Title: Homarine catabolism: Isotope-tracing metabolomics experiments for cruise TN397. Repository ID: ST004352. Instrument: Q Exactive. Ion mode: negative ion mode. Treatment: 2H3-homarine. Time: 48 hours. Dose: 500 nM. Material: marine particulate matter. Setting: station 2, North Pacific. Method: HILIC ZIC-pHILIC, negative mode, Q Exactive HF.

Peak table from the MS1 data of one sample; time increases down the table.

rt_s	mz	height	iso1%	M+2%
1034	108.056	1.3e5	-	-
1034	173.046	1.2e5	-	-
1034	134.071	1.1e5	-	-
1034	166.061	1.0e5	-	-
1034	133.984	8.6e4	-	-
1034	179.057	7.7e4	-	-
1034	151.062	7.3e4	-	-
1034	176.057	7.2e4	-	-
1034	79.029	7.2e4	-	-
1034	184.062	7.0e4	-	-
1034	162.078	6.8e4	-	-
1034	85.040	6.5e4	-	-
1034	115.014	6.5e4	-	-
1034	148.062	6.3e4	-	-
1034	178.062	6.3e4	-	-
1034	228.089	6.3e4	-	-
1034	116.034	6.2e4	-	-
1034	188.057	6.0e4	-	-
1034	203.093	5.9e4	-	-
1034	137.054	5.8e4	-	-
1034	142.040	5.5e4	-	-
1034	204.089	5.2e4	-	-
1034	177.041	5.1e4	-	-
1034	135.019	4.7e4	-	-
1034	85.003	4.5e4	-	-
1034	105.045	5.0e5	-	-
1034	131.035	4.4e5	-	-
1034	90.009	3.4e5	-	-
1034	130.040	3.2e5	-	-
1034	157.051	2.6e5	-	-
1034	147.067	2.3e5	-	-
1034	144.056	1.4e5	-	-
1034	160.051	1.3e5	-	-
1034	152.046	1.2e5	-	-
1034	146.071	1.2e5	-	-
1034	216.089	1.1e5	-	-
1034	202.073	9.5e4	-	-
1034	146.054	6.7e4	-	-
1034	158.046	6.5e4	-	-
1034	191.057	6.4e4	-	-
1034	183.067	5.9e4	-	-
1034	156.056	5.7e4	-	-
1034	185.082	5.4e4	-	-
1034	159.030	5.2e4	-	-
1034	210.078	5.2e4	-	-
1034	205.073	4.8e4	-	-
1034	225.089	4.6e4	-	-
1034	196.062	4.6e4	-	-
1035	164.082	5.4e4	-	-
1036	96.019	4.5e4	-	-
1037	191.975	4.8e4	-	-
1038	115.039	1.4e5	-	-
1041	61.017	4.1e5	-	-
1041	99.925	5.4e4	-	-
1042	134.894	1.1e5	-	-
1043	117.928	1.4e5	-	-
1043	194.905	1.3e5	-	-
1044	61.004	5.8e4	-	-
1045	214.081	9.5e4	-	-
1045	114.933	6.4e4	-	-
1047	200.094	5.9e4	-	-
1048	122.035	3.7e5	-	-
1049	90.009	3.9e5	-	-
1049	179.057	5.2e4	-	-
1049	204.089	5.2e4	-	-
1050	61.027	7.7e4	-	-
1052	122.035	5.3e5	-	-
1052	191.093	8.0e4	-	-
1052	117.045	6.7e4	-	-
1052	162.078	6.6e4	-	-
1052	107.037	6.4e4	-	-
1052	115.029	5.1e4	-	-
1054	99.008	4.5e4	-	-
1055	117.018	8.5e4	-	-
1056	112.936	9.0e4	-	-
1058	61.017	5.4e5	-	-
1064	214.933	4.8e4	-	-
1065	87.044	3.2e5	-	-
1066	61.027	8.6e4	-	-
1066	156.056	4.9e4	-	-
1066	256.946	4.5e4	-	-
1067	61.017	4.7e5	-	-
1068	122.035	3.1e5	-	-
1068	180.957	6.9e4	-	-
1070	61.001	3.3e5	-	-
1073	158.072	6.1e4	-	-
1074	105.045	4.7e5	-	-
1074	161.082	8.5e4	-	-
1074	193.073	8.3e4	-	-
1074	61.037	7.2e4	-	-
1074	148.062	4.7e4	-	-
1074	211.073	4.7e4	-	-
1076	117.020	8.3e4	-	-
1076	210.078	6.6e4	-	-
1076	176.082	5.0e4	-	-
1076	93.045	4.6e4	-	-
1077	61.027	9.3e4	-	-
1077	61.036	8.9e4	-	-
1077	188.057	8.1e4	-	-
1077	213.073	7.4e4	-	-
1077	164.939	5.0e4	-	-
1078	122.035	4.8e5	-	-
1078	174.067	8.4e4	-	-
1078	183.067	6.0e4	-	-
1079	61.998	1.1e5	-	-
1079	141.030	6.7e4	-	-
1079	115.050	5.7e4	-	-
1079	97.003	5.0e4	-	-
1079	85.040	4.7e4	-	-
1079	136.939	6.9e4	-	-
1079	98.955	5.5e4	-	-
1079	122.024	4.6e4	-	-
1080	146.071	1.5e5	-	-
1080	165.077	7.9e4	-	-
1080	159.030	6.5e4	-	-
1080	142.040	5.9e4	-	-
1080	108.044	5.1e4	-	-
1082	214.079	7.6e4	-	-
1082	192.972	5.0e4	-	-
1082	150.959	4.8e4	-	-
1083	61.043	5.1e4	-	-
1083	215.009	4.6e4	-	-
1084	61.027	8.2e4	-	-
1084	200.057	5.0e4	-	-
1084	176.057	4.6e4	-	-
1085	81.045	5.1e5	-	-
1085	95.024	4.3e5	-	-
1085	118.040	3.7e5	-	-
1085	171.067	3.3e5	-	-
1085	189.078	1.9e5	-	-
1085	166.061	1.1e5	-	-
1085	150.030	1.1e5	-	-
1085	135.030	1.1e5	-	-
1085	200.094	8.7e4	-	-
1085	162.078	6.7e4	-	-
1085	205.073	6.2e4	-	-
1085	147.030	6.1e4	-	-
1085	149.054	6.1e4	-	-
1085	196.062	5.1e4	-	-
1085	155.035	4.8e4	-	-
1086	90.009	3.7e5	-	-
1086	144.056	1.7e5	-	-
1086	172.062	1.6e5	-	-
1086	158.046	8.8e4	-	-
1086	117.020	7.5e4	-	-
1086	126.030	6.3e4	-	-
1086	204.089	5.7e4	-	-
1088	80.011	5.2e4	-	-
1089	132.983	3.5e5	-	-
1090	214.080	8.8e4	-	-
1090	61.027	8.8e4	-	-
1093	272.924	5.3e4	-	-
1094	173.046	1.3e5	-	-
1094	85.040	6.7e4	-	-
1094	179.057	6.5e4	-	-
1094	146.054	5.7e4	-	-
1094	68.024	5.3e4	-	-
1094	177.041	5.2e4	-	-
1094	96.019	4.9e4	-	-
1094	158.035	4.9e4	-	-
1094	88.039	4.9e4	-	-
1095	90.009	4.1e5	-	-
1095	161.046	1.7e5	-	-
1095	190.073	1.0e5	-	-
1095	137.046	8.4e4	-	-
1095	184.062	8.3e4	-	-
1095	185.083	7.1e4	-	-
1095	174.078	6.6e4	-	-
1095	228.089	6.4e4	-	-
1095	203.093	6.4e4	-	-
1095	96.044	5.4e4	-	-
1095	164.065	4.5e4	-	-
1096	222.930	5.4e4	-	-
1098	255.233	1.8e5	-	-
1098	191.093	7.3e4	-	-
1098	117.091	5.8e4	-	-
1098	84.044	4.7e4	-	-
1099	84.027	8.3e4	-	-
1099	99.055	5.1e4	-	-
1099	103.039	5.0e4	-	-
1100	122.035	4.5e5	-	-
1100	76.987	3.5e5	-	-
1100	172.976	1.0e5	-	-
1100	204.088	4.9e4	-	-
1100	272.924	4.8e4	-	-
1101	125.071	6.5e4	-	-
1102	93.020	5.5e4	-	-
1103	61.027	7.9e4	-	-
1104	97.003	5.6e4	-	-
1104	94.963	5.1e4	-	-
1105	121.051	4.3e5	-	-
1105	123.055	4.0e5	-	-
1105	110.035	3.9e5	-	-
1105	108.019	3.4e5	-	-
1105	175.062	3.3e5	-	-
1105	157.051	2.8e5	-	-
1105	159.067	2.8e5	-	-
1105	65.997	2.8e5	-	-
1105	147.067	2.3e5	-	-
1105	111.019	2.2e5	-	-
1105	186.078	2.0e5	-	-
1105	69.008	2.0e5	-	-
1105	137.035	2.0e5	-	-
1105	177.077	1.9e5	-	-
1105	116.024	1.9e5	-	-
1105	76.003	1.8e5	-	-
1105	113.035	1.6e5	-	-
1105	139.050	1.4e5	-	-
1105	202.073	1.4e5	-	-
1105	187.062	1.3e5	-	-
1105	166.061	1.3e5	-	-
1105	164.046	1.1e5	-	-
1105	160.062	1.1e5	-	-
1105	127.050	1.0e5	-	-
1105	135.067	9.9e4	-	-
1105	79.029	9.8e4	-	-
1105	110.024	9.1e4	-	-
1105	201.078	8.9e4	-	-
1105	147.030	7.3e4	-	-
1105	191.057	6.6e4	-	-
1105	117.045	5.8e4	-	-
1105	99.008	5.7e4	-	-
1105	180.077	5.5e4	-	-
1105	123.030	5.3e4	-	-
1106	66.008	5.0e5	-	-
1106	95.024	5.0e5	-	-
1106	120.056	4.9e5	-	-
1106	134.035	4.7e5	-	-
1106	131.035	4.6e5	-	-
1106	163.062	4.2e5	-	-
1106	76.987	4.0e5	-	-
1106	107.024	3.7e5	-	-
1106	97.040	3.7e5	-	-
1106	111.055	3.7e5	-	-
1106	150.066	3.6e5	-	-
1106	93.008	3.4e5	-	-
1106	133.051	3.1e5	-	-
1106	125.035	2.4e5	-	-
1106	149.046	2.3e5	-	-
1106	138.066	2.2e5	-	-
1106	67.029	2.1e5	-	-
1106	162.067	2.0e5	-	-
1106	61.002	1.8e5	-	-
1106	84.019	1.7e5	-	-
1106	152.046	1.6e5	-	-
1106	140.046	1.5e5	-	-
1106	119.024	1.5e5	-	-
1106	146.035	1.3e5	-	-
1106	172.062	1.2e5	-	-
1106	108.056	1.2e5	-	-
1106	73.016	1.2e5	-	-
1106	120.019	1.2e5	-	-
1106	104.024	1.1e5	-	-
1106	138.030	1.1e5	-	-
1106	94.004	1.0e5	-	-
1106	216.089	9.8e4	-	-
1106	173.082	9.7e4	-	-
1106	117.020	9.4e4	-	-
1106	72.992	9.4e4	-	-
1106	61.005	8.0e4	-	-
1106	94.040	7.5e4	-	-
1106	115.014	6.7e4	-	-
1106	154.061	6.4e4	-	-
1106	80.024	4.8e4	-	-
1106	168.041	4.6e4	-	-
1106	112.051	4.5e4	-	-
1107	61.017	4.2e5	-	-
1107	132.019	6.1e4	-	-
1107	99.044	4.7e4	-	-
1107	124.053	4.6e4	-	-
1108	101.023	1.3e5	-	-
1110	149.962	5.1e4	-	-
1111	93.045	5.9e4	-	-
1111	174.078	5.6e4	-	-
1112	214.081	8.8e4	-	-
1113	122.035	4.7e5	-	-
1113	198.078	1.1e5	-	-
1113	148.062	5.8e4	-	-
1114	134.894	8.7e4	-	-
1114	98.955	7.8e4	-	-
1114	136.939	6.8e4	-	-
1114	205.073	6.3e4	-	-
1114	94.963	5.1e4	-	-
1114	141.030	4.6e4	-	-
1115	76.987	4.1e5	-	-
1115	84.019	1.6e5	-	-
1115	99.055	4.9e4	-	-
1116	123.030	5.3e4	-	-
1117	61.998	1.2e5	-	-
1117	99.008	4.9e4	-	-
1118	95.060	6.2e4	-	-
1119	122.035	5.3e5	-	-
1119	105.045	4.4e5	-	-
1119	120.056	4.4e5	-	-
1119	171.067	2.7e5	-	-
1119	160.051	1.6e5	-	-
1119	96.056	1.5e5	-	-
1119	135.055	1.2e5	-	-
1119	119.060	9.1e4	-	-
1119	178.062	7.5e4	-	-
1119	157.011	7.1e4	-	-
1119	196.062	6.7e4	-	-
1119	135.019	5.9e4	-	-
1119	158.072	5.0e4	-	-
1120	61.115	2.4e5	-	-
1120	112.051	6.0e4	-	-
1124	78.958	1.4e5	-	-
1124	61.027	8.5e4	-	-
1125	156.056	5.4e4	-	-
1125	176.057	4.5e4	-	-
1126	158.925	4.6e5	-	-
1126	138.931	1.6e5	-	-
1126	61.036	1.1e5	-	-
1127	61.002	1.5e5	-	-
1127	68.024	7.4e4	-	-
1127	300.854	5.9e4	-	-
1128	260.874	6.8e4	-	-
1128	146.920	5.2e4	-	-
1129	216.089	6.7e4	-	-
1130	151.062	5.5e4	-	-
1131	228.070	5.7e4	-	-
1134	122.035	3.6e5	-	-
1134	137.046	7.8e4	-	-
1134	147.030	5.2e4	-	-
1135	61.017	4.4e5	-	-
1135	214.080	9.3e4	-	-
1136	61.002	1.8e5	-	-
1137	107.036	4.5e5	-	-
1137	211.912	5.4e4	-	-
1137	61.004	6.6e4	-	-
1138	194.905	4.5e4	-	-
1140	96.044	4.7e4	-	-
1141	76.003	1.5e5	-	-
1141	112.039	8.8e4	-	-
1142	145.097	1.1e5	-	-
1142	200.094	5.1e4	-	-
1143	122.035	5.0e5	-	-
1143	163.062	4.7e5	-	-
1143	110.035	4.3e5	-	-
1143	125.035	1.9e5	-	-
1143	126.030	8.8e4	-	-
1143	174.067	6.3e4	-	-
1143	68.024	5.7e4	-	-
1143	97.003	5.4e4	-	-
1143	85.003	5.3e4	-	-
1144	82.029	4.7e5	-	-
1147	111.055	3.1e5	-	-
1147	104.024	9.6e4	-	-
1147	146.054	7.0e4	-	-
1147	112.014	5.8e4	-	-
1148	122.035	4.3e5	-	-
1148	107.043	2.9e5	-	-
1148	133.040	1.5e5	-	-
1148	115.050	5.0e4	-	-
1148	117.020	4.8e4	-	-
1148	93.028	4.5e4	-	-
1149	183.067	7.2e4	-	-
1149	164.065	4.8e4	-	-
1151	61.222	4.8e4	-	-
1151	208.950	4.5e4	-	-
1151	272.924	5.5e4	-	-
1152	85.040	5.2e4	-	-
1153	115.029	7.7e4	-	-
1153	203.093	5.6e4	-	-
1153	149.962	4.7e4	-	-
1153	158.016	4.5e4	-	-
1154	80.011	5.7e4	-	-
1156	61.027	9.1e4	-	-
1156	150.959	5.0e4	-	-
1156	165.041	4.5e4	-	-
1157	210.078	5.2e4	-	-
1157	143.070	4.8e4	-	-
1158	138.019	8.8e4	-	-
1158	283.264	6.1e4	-	-
1159	90.009	5.2e5	-	-
1159	202.073	1.7e5	-	-
1159	134.071	1.3e5	-	-
1159	191.057	1.2e5	-	-
1159	135.030	1.1e5	-	-
1159	190.073	1.0e5	-	-
1159	151.062	8.2e4	-	-
1159	154.061	8.1e4	-	-
1159	117.020	8.1e4	-	-
1159	185.083	8.0e4	-	-
1159	161.082	7.9e4	-	-
1159	147.030	7.8e4	-	-
1159	178.062	7.5e4	-	-
1159	188.954	7.4e4	-	-
1159	162.078	7.2e4	-	-
1159	158.071	7.0e4	-	-
1159	155.035	6.9e4	-	-
1159	158.035	6.7e4	-	-
1159	119.035	6.5e4	-	-
1159	199.062	6.4e4	-	-
1159	146.054	6.4e4	-	-
1159	156.056	6.2e4	-	-
1159	205.073	6.2e4	-	-
1159	174.078	6.1e4	-	-
1159	200.094	6.1e4	-	-
1159	228.089	6.1e4	-	-
